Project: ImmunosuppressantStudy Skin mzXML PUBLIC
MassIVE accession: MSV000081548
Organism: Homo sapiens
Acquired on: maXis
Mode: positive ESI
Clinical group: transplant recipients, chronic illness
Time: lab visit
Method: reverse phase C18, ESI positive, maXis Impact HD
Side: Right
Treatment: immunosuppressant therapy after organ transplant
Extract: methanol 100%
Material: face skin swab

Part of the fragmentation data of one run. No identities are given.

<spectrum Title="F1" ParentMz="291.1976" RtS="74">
<Mz>161.060 133.066 134.070 162.064 118.042 179.069 103.056 104.058 109.065 91.055 123.046 237.106 58.020 171.054 213.052 139.041 152.046 175.998</Mz>
<intensity>9999 3674 1562 1139 947 934 576 499 486 474 474 448 435 435 435 410 410 410</intensity>
</spectrum>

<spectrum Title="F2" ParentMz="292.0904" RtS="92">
<Mz>161.060 139.039 123.045 133.066 147.045 162.063 134.069 118.042 143.049 124.047 111.046 207.059 100.903 124.029 218.893 165.095 179.068 79.057</Mz>
<intensity>9999 6015 4772 4404 2054 1538 1255 1095 935 886 849 590 541 517 492 480 443 418</intensity>
</spectrum>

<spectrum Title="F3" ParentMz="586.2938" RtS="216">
<Mz>184.075 185.079 583.380 584.383 107.052 583.314 112.084 425.187 584.300 321.169 263.121 325.108 267.100 98.985 235.134 309.173 331.087 269.180</Mz>
<intensity>9999 3198 2519 2015 1990 1411 1310 1260 1234 1158 1133 1083 1058 1033 1008 1008 1008 983</intensity>
</spectrum>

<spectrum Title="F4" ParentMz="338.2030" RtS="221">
<Mz>338.201 279.157 95.092 136.090 147.120 172.876 227.145 137.062 97.061 159.119 173.015 193.127 287.123 183.099 228.116 219.106 231.089 306.940</Mz>
<intensity>9999 3930 3214 2724 2545 2188 2098 1965 1831 1786 1786 1786 1786 1696 1696 1607 1607 1607</intensity>
</spectrum>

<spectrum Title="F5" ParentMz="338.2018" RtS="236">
<Mz>338.201 319.187 336.187 135.083 249.147 95.086 291.158 107.086 156.137 175.114 215.054 224.996 136.078 139.072 154.067 180.112 219.075 111.108</Mz>
<intensity>9999 5437 4095 3959 3893 3691 3624 3290 2819 2752 2752 2617 2483 2483 2483 2483 2417 2349</intensity>
</spectrum>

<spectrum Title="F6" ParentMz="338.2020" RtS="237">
<Mz>338.203 187.040 319.186 149.097 163.115 291.158 107.088 221.128 109.058 175.079 221.079 227.137 105.068 158.104 161.068 81.071 147.114 191.112</Mz>
<intensity>9999 4671 4671 4589 4343 4098 3770 3687 3604 3524 3442 3113 2951 2951 2951 2868 2868 2868</intensity>
</spectrum>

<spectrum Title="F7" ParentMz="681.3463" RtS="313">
<Mz>681.347 267.120 679.412 227.129 211.097 679.329 493.240 184.075 189.124 437.216 147.082 173.095 679.379 139.076 678.387 171.104 97.102 109.101</Mz>
<intensity>9999 1789 1587 1205 1122 1122 1074 1038 1038 967 918 799 799 787 787 763 728 716</intensity>
</spectrum>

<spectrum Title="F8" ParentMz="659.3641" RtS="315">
<Mz>227.129 415.232 659.370 657.361 261.043 123.043 471.258 191.104 171.103 181.124 189.116 209.158 213.115 163.113 295.171 455.287 151.076 225.113</Mz>
<intensity>9999 3637 3232 2544 2315 2163 2163 2112 2036 1985 1985 1985 1985 1959 1959 1933 1858 1806</intensity>
</spectrum>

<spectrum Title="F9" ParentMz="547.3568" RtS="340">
<Mz>547.359 545.339 145.101 263.202 227.128 151.114 121.069 213.108 131.085 363.210 231.123 259.175 227.198 235.134 119.088 279.157 109.100 201.147</Mz>
<intensity>9999 4782 2115 1609 1517 1494 1310 1288 1265 1241 1218 1196 1149 1149 1127 1103 1080 1080</intensity>
</spectrum>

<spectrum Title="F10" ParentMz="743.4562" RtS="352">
<Mz>227.128 397.221 415.232 125.097 399.241 519.332 171.105 189.113 227.203 569.332 211.134 294.217 275.202 153.090 400.243 741.406 707.427 293.211</Mz>
<intensity>9999 5024 3842 3444 2646 2394 2207 2035 1902 1861 1821 1769 1676 1622 1609 1503 1489 1410</intensity>
</spectrum>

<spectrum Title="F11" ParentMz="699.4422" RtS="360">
<Mz>699.440 697.431 227.129 95.088 173.119 125.097 605.419 147.117 153.095 189.085 415.234 339.179 388.212 191.106 359.232 163.079 184.071 190.114</Mz>
<intensity>9999 6088 4040 2124 1916 1891 1814 1632 1606 1503 1477 1424 1424 1373 1373 1348 1348 1348</intensity>
</spectrum>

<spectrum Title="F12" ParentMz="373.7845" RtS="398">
<Mz>283.263 284.267 285.272 86.106 78.039 263.208 97.100 123.118 134.974 147.119 149.099 111.082 154.029 268.276 336.194 245.124 128.969 133.100</Mz>
<intensity>9999 4821 1073 529 515 515 501 501 501 501 501 486 486 486 486 472 458 458</intensity>
</spectrum>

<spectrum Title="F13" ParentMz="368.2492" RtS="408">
<Mz>324.326 325.323 202.153 179.104 111.089 324.267 163.131 190.975 125.098 201.154 146.130 343.168 120.981 133.107 111.014 145.121</Mz>
<intensity>9999 2838 2567 1847 1802 1621 1576 1531 1441 1441 1396 1396 1351 1351 1306 1306</intensity>
</spectrum>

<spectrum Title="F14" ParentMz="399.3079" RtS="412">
<Mz>399.308 311.294 309.276 312.300 175.016 310.282 109.103 95.089 137.065 161.123 107.088 99.046 210.086 255.034 297.977 97.100 125.076 173.130</Mz>
<intensity>9999 7231 3254 2849 836 809 478 441 368 368 349 340 340 312 312 303 303 303</intensity>
</spectrum>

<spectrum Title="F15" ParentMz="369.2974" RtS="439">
<Mz>369.296 324.327 325.331 162.148 283.253 309.097 310.316 95.090 121.105 134.106 137.137 131.088 204.020 241.081 337.181 85.104 97.065</Mz>
<intensity>9999 1472 1223 860 860 707 688 669 650 650 650 631 631 631 631 593 573</intensity>
</spectrum>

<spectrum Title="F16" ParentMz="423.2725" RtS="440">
<Mz>423.273 119.089 421.321 111.083 191.178 171.062 249.065 322.312 115.077 135.120 149.024 193.161 280.093 109.065 145.101 229.146 247.130 349.200</Mz>
<intensity>9999 605 580 467 467 416 416 416 403 403 403 403 403 391 391 391 391 391</intensity>
</spectrum>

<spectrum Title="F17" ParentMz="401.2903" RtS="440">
<Mz>311.295 312.298 201.149 109.103 145.123 137.100 312.257 97.101 165.170 173.141 127.084 313.297 95.090 121.099 136.119 147.090 135.076 149.021</Mz>
<intensity>9999 3098 1222 616 489 420 410 391 381 371 362 352 332 332 332 332 323 323</intensity>
</spectrum>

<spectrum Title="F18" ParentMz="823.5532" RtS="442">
<Mz>423.271 424.275 821.536 355.069 184.075 227.130 821.446 425.284 125.096 149.095 184.108 421.290 277.211 487.226 563.352 73.968 283.257 321.139</Mz>
<intensity>9999 3083 1373 926 831 575 535 527 487 399 367 359 319 319 319 311 311 311</intensity>
</spectrum>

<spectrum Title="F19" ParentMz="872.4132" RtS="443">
<Mz>355.070 356.069 357.069 872.414 375.078 373.080 147.047 285.012 869.578 303.018 133.087 191.107 107.087 374.081 358.073 339.183 870.540 95.086</Mz>
<intensity>9999 4211 2346 2346 2140 2054 1918 1523 1335 1301 1284 1147 1113 1113 1096 908 890 873</intensity>
</spectrum>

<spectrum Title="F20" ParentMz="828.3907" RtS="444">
<Mz>355.070 356.071 357.068 373.082 191.073 133.089 374.080 828.384 285.011 147.048 195.052 375.072 425.294 825.533 221.065 145.069 358.067 189.095</Mz>
<intensity>9999 2724 2148 1366 1005 944 745 737 713 706 698 637 576 560 545 522 491 483</intensity>
</spectrum>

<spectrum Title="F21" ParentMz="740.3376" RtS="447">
<Mz>355.068 356.070 357.065 147.048 285.014 738.469 373.086 737.519 133.087 737.474 267.000 303.026 125.097 299.059 374.080 738.529 371.259 151.112</Mz>
<intensity>9999 5668 2834 1994 1771 1654 1404 1299 1260 1128 1037 918 840 827 827 827 801 774</intensity>
</spectrum>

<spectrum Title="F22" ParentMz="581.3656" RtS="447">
<Mz>581.367 255.234 579.387 381.226 283.264 151.108 295.193 269.173 437.242 313.212 321.240 239.129 367.247 201.145 575.422 145.104 579.340 579.472</Mz>
<intensity>9999 2788 2539 2199 1792 1496 1361 1247 1202 1134 1134 1111 975 952 907 884 884 884</intensity>
</spectrum>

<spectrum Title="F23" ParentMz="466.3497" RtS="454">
<Mz>466.349 210.106 123.117 161.133 109.106 151.149 222.197 336.277 93.073 81.072 381.186 227.182 101.061 137.065 195.114 168.097 175.149 351.175</Mz>
<intensity>9999 518 460 403 331 309 309 295 281 273 273 266 252 252 252 245 237 237</intensity>
</spectrum>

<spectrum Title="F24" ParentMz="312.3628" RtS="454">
<Mz>312.363 135.046 161.097 146.075 177.058 162.099 136.051 190.106 106.074 207.111 109.102 161.135 135.067 270.276</Mz>
<intensity>9999 2715 1716 708 633 601 547 536 408 365 343 333 311 247</intensity>
</spectrum>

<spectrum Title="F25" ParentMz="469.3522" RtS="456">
<Mz>467.541 188.129 466.531 111.082 139.078 206.142 161.135 109.101 157.088 190.158 83.090 121.066 109.067 175.130 175.162 306.187 130.096 163.113</Mz>
<intensity>9999 8749 8661 8305 5893 5805 5444 5087 4465 4106 4018 3840 3750 3750 3659 3481 3393 3393</intensity>
</spectrum>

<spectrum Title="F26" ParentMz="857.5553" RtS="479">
<Mz>227.201 228.204 855.446 255.230 857.567 505.350 283.266 855.565 133.086 243.123 191.107 171.140 199.174 531.350 482.368 183.174 463.338 855.326</Mz>
<intensity>9999 2367 1187 840 779 655 617 532 501 493 470 432 416 416 401 370 370 370</intensity>
</spectrum>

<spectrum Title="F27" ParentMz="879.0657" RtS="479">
<Mz>227.201 262.253 255.234 228.205 534.488 516.478 876.579 504.486 184.076 517.478 535.497 449.327 283.265 263.255 858.595 133.086 129.055 280.261</Mz>
<intensity>9999 2927 1556 1473 1418 1225 1142 902 875 801 764 746 737 727 700 672 626 617</intensity>
</spectrum>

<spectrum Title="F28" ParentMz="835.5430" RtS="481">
<Mz>227.200 228.206 255.232 133.087 505.340 89.063 311.294 833.553 831.537 283.260 331.168 437.234 199.172 645.439 305.150 121.102 481.258 832.538</Mz>
<intensity>9999 1731 1164 1007 645 614 614 519 511 480 456 441 433 417 401 393 385 385</intensity>
</spectrum>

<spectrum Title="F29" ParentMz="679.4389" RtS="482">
<Mz>679.440 423.195 227.128 491.332 505.351 211.094 175.098 311.294 677.471 184.076 109.105 351.286 420.244 492.348 197.081 209.079 394.227 227.206</Mz>
<intensity>9999 1618 1522 1079 901 821 773 749 749 732 701 692 652 547 451 451 443 435</intensity>
</spectrum>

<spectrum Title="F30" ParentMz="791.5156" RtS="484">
<Mz>227.201 228.203 184.074 789.519 283.266 311.296 255.237 183.172 199.171 312.296 419.232 133.085 123.044 153.088 121.105 425.342 507.377 213.110</Mz>
<intensity>9999 2751 1483 1114 1085 775 707 640 630 630 610 601 581 552 543 543 523 494</intensity>
</spectrum>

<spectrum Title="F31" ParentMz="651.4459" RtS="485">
<Mz>651.443 649.443 184.076 283.262 395.199 235.096 491.336 298.284 477.350 311.291 269.187 175.094 227.131 171.135 197.079 133.069 297.282 339.293</Mz>
<intensity>9999 2905 2588 1957 1482 1305 1245 1186 1186 1146 1106 1067 1008 988 969 948 929 929</intensity>
</spectrum>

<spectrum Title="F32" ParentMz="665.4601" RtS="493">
<Mz>665.460 184.075 663.475 311.296 409.220 309.281 505.351 477.357 211.095 310.283 283.260 495.263 410.221 97.102 125.096 455.379 87.047 551.327</Mz>
<intensity>9999 3418 2878 2654 2595 2578 1927 1446 1433 1421 1195 1169 976 765 726 707 688 662</intensity>
</spectrum>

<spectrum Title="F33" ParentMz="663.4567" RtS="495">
<Mz>309.280 663.452 184.073 311.296 661.462 495.267 551.326 607.389 227.204 312.297 310.282 227.128 496.266 552.331 439.203 125.094 307.189 405.228</Mz>
<intensity>9999 5048 4677 3361 2990 2905 2261 1631 1388 1288 1273 1244 1059 1016 987 887 844 787</intensity>
</spectrum>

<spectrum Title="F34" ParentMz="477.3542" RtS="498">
<Mz>477.356 105.064 162.085 475.317 394.176 147.119 443.275 156.119 361.138 179.064 123.119 127.077 195.172 237.165 291.169 305.128 349.088 306.128</Mz>
<intensity>9999 719 666 666 614 579 579 561 561 544 526 526 526 526 526 526 526 509</intensity>
</spectrum>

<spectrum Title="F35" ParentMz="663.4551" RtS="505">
<Mz>495.264 309.279 661.456 551.326 311.293 184.074 310.282 552.330 439.206 312.299 440.205 307.261 663.456 283.269 496.272 608.387 607.389 497.263</Mz>
<intensity>9999 9701 7900 6801 6611 4365 2944 2605 2457 2373 2352 2309 2140 1780 1737 1526 1440 1356</intensity>
</spectrum>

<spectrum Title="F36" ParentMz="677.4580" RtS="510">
<Mz>677.458 675.476 227.127 421.216 309.281 495.265 674.471 311.290 489.356 97.104 417.228 491.375 249.115 317.166 325.278 419.238 551.325 422.222</Mz>
<intensity>9999 3391 2333 2176 2098 1549 1471 1412 1333 1274 1235 1196 1137 1117 1098 1098 1098 1078</intensity>
</spectrum>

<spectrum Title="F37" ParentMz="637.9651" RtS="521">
<Mz>493.348 327.252 283.263 309.277 328.256 173.153 117.091 494.351 349.237 167.043 115.113 311.294 168.036 310.281 429.286 635.454 175.133 495.358</Mz>
<intensity>9999 9013 5312 4201 3161 2607 2441 2400 2066 1650 1609 1554 1095 1040 1027 929 901 901</intensity>
</spectrum>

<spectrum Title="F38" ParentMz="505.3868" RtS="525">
<Mz>505.386 95.084 161.095 255.238 182.100 115.075 227.204 487.305 289.103 227.128 271.069 109.100 197.081 222.114 458.258 467.384 179.074 238.082</Mz>
<intensity>9999 1208 1040 738 654 638 638 621 587 570 570 537 537 520 520 520 503 503</intensity>
</spectrum>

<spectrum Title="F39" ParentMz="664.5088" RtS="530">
<Mz>309.279 311.294 173.155 661.470 662.473 310.281 115.114 117.093 233.176 231.197 283.262 312.297 505.382 662.608 181.086 93.069 184.074 101.103</Mz>
<intensity>9999 7826 4558 2900 2683 2590 2202 1922 1830 1675 1550 1488 1194 1163 1070 1054 1008 976</intensity>
</spectrum>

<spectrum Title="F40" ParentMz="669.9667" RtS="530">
<Mz>669.967 173.153 109.102 667.426 311.289 417.222 371.251 295.150 317.172 667.560 413.270 167.108 369.261 411.373 667.327 123.119 173.131 312.299</Mz>
<intensity>9999 1048 719 683 665 619 592 583 565 565 556 528 519 519 519 510 510 474</intensity>
</spectrum>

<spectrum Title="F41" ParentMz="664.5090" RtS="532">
<Mz>309.279 311.295 310.283 173.155 662.469 661.465 115.113 283.265 427.307 312.297 173.132 117.094 183.099 662.608 233.175 221.157 377.223 371.242</Mz>
<intensity>9999 6679 4487 3545 3278 2663 2295 1844 1742 1639 1557 1291 1250 1250 1066 1025 1025 984</intensity>
</spectrum>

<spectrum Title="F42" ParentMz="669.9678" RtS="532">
<Mz>669.967 361.237 417.222 311.295 415.288 243.142 667.578 283.266 359.217 387.215 255.118 129.051 213.118 369.238 667.524 487.334 109.071 127.112</Mz>
<intensity>9999 3972 1762 1700 1577 1393 1352 1331 1126 1126 1065 1045 1024 1024 1024 963 942 901</intensity>
</spectrum>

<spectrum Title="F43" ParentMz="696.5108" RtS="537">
<Mz>173.154 311.295 309.279 415.206 133.102 693.480 277.149 115.113 117.093 233.178 231.195 239.126 413.191 167.110 694.496 429.280 437.214 693.535</Mz>
<intensity>9999 8925 6137 6137 5634 5380 5126 5000 4682 4682 4558 4304 4240 3986 3859 3735 3672 3545</intensity>
</spectrum>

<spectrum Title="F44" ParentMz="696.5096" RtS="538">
<Mz>173.154 311.294 117.091 115.113 233.175 231.196 369.260 429.285 693.477 255.154 174.159 310.284 209.121 175.133 165.089 87.045 139.076 160.136</Mz>
<intensity>9999 3574 3276 2951 2778 2456 2258 2134 2010 1836 1811 1737 1638 1588 1463 1389 1365 1340</intensity>
</spectrum>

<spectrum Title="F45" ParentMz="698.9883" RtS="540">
<Mz>698.988 173.156 417.224 125.094 174.157 429.281 371.235 503.366 661.430 115.115 227.128 418.234 505.326 149.098 181.086 403.244 377.229 691.272</Mz>
<intensity>9999 1557 829 697 581 581 480 480 457 449 442 442 442 434 434 411 403 403</intensity>
</spectrum>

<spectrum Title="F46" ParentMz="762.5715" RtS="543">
<Mz>327.254 201.149 401.288 601.430 328.257 528.395 283.263 527.398 402.293 457.311 759.562 623.409 257.174 602.436 329.270 760.554 209.120 145.122</Mz>
<intensity>9999 4511 3864 1922 1782 1642 1576 1463 1135 1022 929 769 751 741 657 619 610 572</intensity>
</spectrum>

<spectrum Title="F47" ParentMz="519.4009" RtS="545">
<Mz>263.162 264.167 519.399 270.316 298.349 265.171 516.370 296.339 279.157 131.086 295.107 149.134 123.083 461.257 271.131 133.099 115.075 517.378</Mz>
<intensity>9999 2199 1483 1467 986 552 513 465 418 363 339 331 323 323 316 292 284 284</intensity>
</spectrum>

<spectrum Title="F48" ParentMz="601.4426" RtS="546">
<Mz>411.362 317.173 319.187 601.443 412.366 318.181 307.190 413.366 345.207 247.170 320.189 347.218 599.491 229.173 107.088 315.151 599.417 213.014</Mz>
<intensity>9999 9164 5175 3711 2450 1970 1465 1413 1338 1288 1288 1187 1161 1136 1111 1086 1086 1061</intensity>
</spectrum>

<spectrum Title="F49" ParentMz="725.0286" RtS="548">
<Mz>173.155 117.092 115.113 313.196 174.158 723.468 233.176 231.197 109.102 371.240 155.108 387.263 487.343 311.214 175.143 722.509 722.543 561.398</Mz>
<intensity>9999 5468 3110 1942 1920 1899 1608 1503 1461 1440 1420 1315 1294 1232 1211 1127 1064 1023</intensity>
</spectrum>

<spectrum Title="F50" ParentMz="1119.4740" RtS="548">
<Mz>207.105 133.087 163.080 119.054 177.113 251.132 147.048 239.097 189.096 89.061 233.122 115.076 159.101 167.055 241.093 191.073 165.057 120.056</Mz>
<intensity>9999 9369 7436 6049 5185 4897 4389 3950 3073 3003 2798 2195 2126 1933 1797 1742 1550 1467</intensity>
</spectrum>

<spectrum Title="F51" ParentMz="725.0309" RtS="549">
<Mz>173.155 115.112 231.196 233.173 117.092 371.240 722.554 175.134 485.346 147.121 487.324 469.288 602.418 289.236 283.261 601.424 721.519 447.288</Mz>
<intensity>9999 4655 4499 2339 2204 2204 2204 1960 1782 1559 1537 1515 1492 1470 1448 1426 1380 1337</intensity>
</spectrum>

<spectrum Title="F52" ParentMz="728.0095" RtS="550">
<Mz>728.009 173.155 445.257 417.225 725.590 371.245 725.526 262.253 443.281 133.094 679.454 429.278 443.240 431.289 289.232 387.267 255.233 311.203</Mz>
<intensity>9999 1531 1085 1014 892 882 751 690 679 629 598 588 588 578 568 568 558 548</intensity>
</spectrum>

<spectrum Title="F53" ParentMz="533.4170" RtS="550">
<Mz>533.417 531.388 282.279 197.077 223.131 113.065 249.138 309.140 207.029 531.475 141.104 116.081 531.592 123.117 347.223 145.104 173.136 169.046</Mz>
<intensity>9999 992 868 713 666 589 589 574 558 543 527 512 496 481 481 465 465 449</intensity>
</spectrum>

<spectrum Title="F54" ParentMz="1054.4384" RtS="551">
<Mz>207.105 163.078 147.048 133.088 119.053 251.130 177.113 89.062 189.095 295.155 299.065 134.091 159.100 167.058 233.120 115.076 208.108 293.178</Mz>
<intensity>9999 9657 7079 6699 4929 3742 3540 3259 2717 2173 2132 1992 1871 1831 1710 1509 1428 1328</intensity>
</spectrum>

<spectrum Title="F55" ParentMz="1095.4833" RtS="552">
<Mz>163.080 147.048 207.106 133.088 119.054 251.131 89.062 177.114 239.096 191.075 189.096 355.069 159.101 167.057 145.069 233.123 295.158 165.060</Mz>
<intensity>9999 8324 7914 7895 5844 5048 4387 3591 2629 2585 2566 1990 1843 1738 1665 1560 1402 1267</intensity>
</spectrum>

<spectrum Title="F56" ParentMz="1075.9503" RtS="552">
<Mz>207.104 133.087 147.048 251.132 119.054 163.078 189.095 177.115 299.065 239.096 89.062 191.073 355.068 252.134 87.046 164.080 295.150 167.058</Mz>
<intensity>9999 8568 7797 6274 6220 5263 4221 4128 3010 2807 2330 1944 1908 1835 1761 1725 1633 1560</intensity>
</spectrum>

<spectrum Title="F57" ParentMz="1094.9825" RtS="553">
<Mz>207.105 133.087 147.049 119.054 251.133 163.079 177.113 89.062 239.096 145.071 167.056 159.103 359.031 240.096 299.064 233.118 189.097 205.127</Mz>
<intensity>9999 9462 7250 6659 4196 3911 3415 2768 2346 2198 2082 1797 1712 1543 1543 1511 1247 1141</intensity>
</spectrum>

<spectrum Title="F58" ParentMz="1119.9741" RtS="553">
<Mz>133.087 147.048 207.105 163.079 119.053 177.112 251.132 89.061 167.055 145.069 189.096 233.122 295.155 239.096 159.101 225.044 149.046 355.068</Mz>
<intensity>9999 7787 7577 6415 5488 3852 3220 2800 2353 2325 2254 2003 1932 1919 1848 1737 1456 1400</intensity>
</spectrum>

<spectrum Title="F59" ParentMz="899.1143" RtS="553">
<Mz>87.045 227.200 897.614 899.102 203.130 255.231 117.093 261.167 145.086 896.661 525.298 481.260 475.290 228.202 175.135 823.538 283.260 209.077</Mz>
<intensity>9999 9828 6284 5981 5468 5341 4016 3889 3503 2820 2693 2607 2563 2522 2435 2435 2392 2221</intensity>
</spectrum>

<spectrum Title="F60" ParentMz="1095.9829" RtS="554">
<Mz>133.087 147.049 207.105 119.054 251.131 163.079 177.114 189.093 89.061 239.094 249.152 165.059 167.056 159.102 225.044 191.073 355.070 145.070</Mz>
<intensity>9999 9340 8266 8241 7572 6713 5502 4174 3396 2949 2776 2700 2280 2057 2044 2032 1933 1821</intensity>
</spectrum>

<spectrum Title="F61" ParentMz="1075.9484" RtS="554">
<Mz>133.088 163.079 207.105 119.053 251.132 89.062 177.113 147.049 239.096 167.056 225.044 189.093 145.069 159.101 295.157 115.077 255.227 233.120</Mz>
<intensity>9999 8529 7245 7157 5429 5209 5156 4973 4091 3615 3486 3266 2531 2018 1963 1816 1670 1615</intensity>
</spectrum>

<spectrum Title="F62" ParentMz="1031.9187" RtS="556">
<Mz>207.106 119.055 163.079 133.087 251.131 147.049 177.114 89.062 120.058 209.102 295.157 189.093 239.096 356.070 300.071 299.066 222.087 221.141</Mz>
<intensity>9999 8783 7690 7524 7260 6215 5571 2976 2905 2834 2619 2475 2285 2142 2119 1881 1786 1618</intensity>
</spectrum>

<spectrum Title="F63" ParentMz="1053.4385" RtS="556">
<Mz>119.054 133.088 207.107 147.048 251.132 163.079 177.112 89.061 189.096 167.058 295.157 225.042 191.075 1053.442 239.095 359.031 145.070 355.074</Mz>
<intensity>9999 9340 9032 7387 7011 6186 5507 4846 4023 3764 3669 2729 2705 2658 2517 2212 2070 2024</intensity>
</spectrum>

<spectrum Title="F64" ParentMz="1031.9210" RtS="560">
<Mz>147.049 207.107 163.081 133.088 119.053 177.112 189.097 251.134 252.132 145.069 233.120 239.096 299.063 191.074 89.061 255.232 1029.729 134.087</Mz>
<intensity>9999 9604 7997 7900 6767 5331 4123 4050 2964 2666 2544 2519 2519 2469 2320 2247 2221 2098</intensity>
</spectrum>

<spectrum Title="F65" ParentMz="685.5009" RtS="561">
<Mz>401.230 685.501 403.243 682.570 375.212 327.252 402.239 123.044 377.230 683.485 431.284 239.095 317.172 429.269 683.562 309.278 355.066 317.210</Mz>
<intensity>9999 6747 2602 2409 2241 1759 1687 1566 1494 1373 1326 1277 1277 1277 1277 1205 1205 1133</intensity>
</spectrum>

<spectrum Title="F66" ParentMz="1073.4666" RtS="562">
<Mz>119.053 133.086 207.107 163.079 147.048 251.133 177.113 89.061 167.055 189.095 299.062 239.097 145.070 227.202 149.046 134.092 131.073 233.120</Mz>
<intensity>9999 9345 8857 8432 8080 5136 4326 3940 3098 2981 2946 2827 2593 2424 2407 2357 2189 2137</intensity>
</spectrum>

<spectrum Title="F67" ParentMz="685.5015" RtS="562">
<Mz>401.231 685.499 402.233 683.487 411.365 281.248 682.565 429.260 401.153 181.086 187.147 151.113 195.100 385.237 400.304 193.124 327.252 345.172</Mz>
<intensity>9999 4526 2959 900 637 559 527 482 469 418 418 379 379 347 341 334 328 328</intensity>
</spectrum>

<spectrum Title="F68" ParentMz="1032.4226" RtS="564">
<Mz>133.087 207.107 119.053 147.047 163.080 89.062 251.133 239.096 177.114 167.055 1029.716 145.069 189.094 295.159 208.106 1030.719 165.061 355.068</Mz>
<intensity>9999 6020 5439 5107 4606 4121 3684 2649 2585 2225 2007 1817 1723 1723 1629 1473 1411 1254</intensity>
</spectrum>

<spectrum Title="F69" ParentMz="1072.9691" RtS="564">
<Mz>147.049 207.106 163.079 133.087 119.054 89.062 251.134 177.113 167.056 239.096 295.157 145.069 189.096 191.075 225.043 355.072 208.110 429.092</Mz>
<intensity>9999 8153 8056 7934 4921 4436 4350 3437 2964 2649 2527 2455 2247 2126 1896 1859 1822 1786</intensity>
</spectrum>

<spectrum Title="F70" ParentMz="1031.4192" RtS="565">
<Mz>147.048 133.087 207.105 163.080 251.132 119.053 177.113 89.061 283.262 225.043 299.059 165.060 239.097 255.228 233.122 145.069 159.101 227.198</Mz>
<intensity>9999 5537 5390 5263 5131 3896 3625 2983 1960 1874 1738 1677 1665 1590 1380 1307 1283 1283</intensity>
</spectrum>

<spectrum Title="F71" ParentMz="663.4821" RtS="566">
<Mz>309.279 311.295 310.284 663.484 661.498 312.300 227.201 307.263 660.485 250.117 283.263 228.200 125.095 295.131 110.105 241.216 310.171 429.297</Mz>
<intensity>9999 7450 2149 1749 1665 1633 1412 1022 801 706 601 506 474 474 432 432 432 432</intensity>
</spectrum>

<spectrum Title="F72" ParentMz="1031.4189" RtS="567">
<Mz>207.105 147.048 163.079 133.086 119.053 251.132 89.062 177.114 239.095 355.070 191.075 295.157 167.057 189.095 227.201 255.231 120.054 299.064</Mz>
<intensity>9999 8666 8515 8319 8119 6137 5766 5478 4411 3886 3842 3361 3274 2751 2685 2575 2206 2140</intensity>
</spectrum>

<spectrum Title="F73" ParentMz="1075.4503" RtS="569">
<Mz>133.087 163.080 147.048 119.054 207.105 251.130 89.061 177.113 167.056 189.094 233.121 299.063 239.095 159.101 145.069 134.091 225.044 240.096</Mz>
<intensity>9999 8949 8383 7382 6503 5122 4182 3408 3379 2663 2370 1969 1881 1733 1694 1548 1499 1460</intensity>
</spectrum>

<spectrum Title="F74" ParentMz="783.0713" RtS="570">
<Mz>173.155 501.278 781.421 115.116 231.195 127.079 199.168 347.280 255.151 289.234 429.267 174.160 132.985 417.242 283.262 312.227 182.130 427.315</Mz>
<intensity>9999 4680 4631 4433 4138 2661 2661 2561 2463 2364 2265 2217 2168 2168 2118 2118 2020 2020</intensity>
</spectrum>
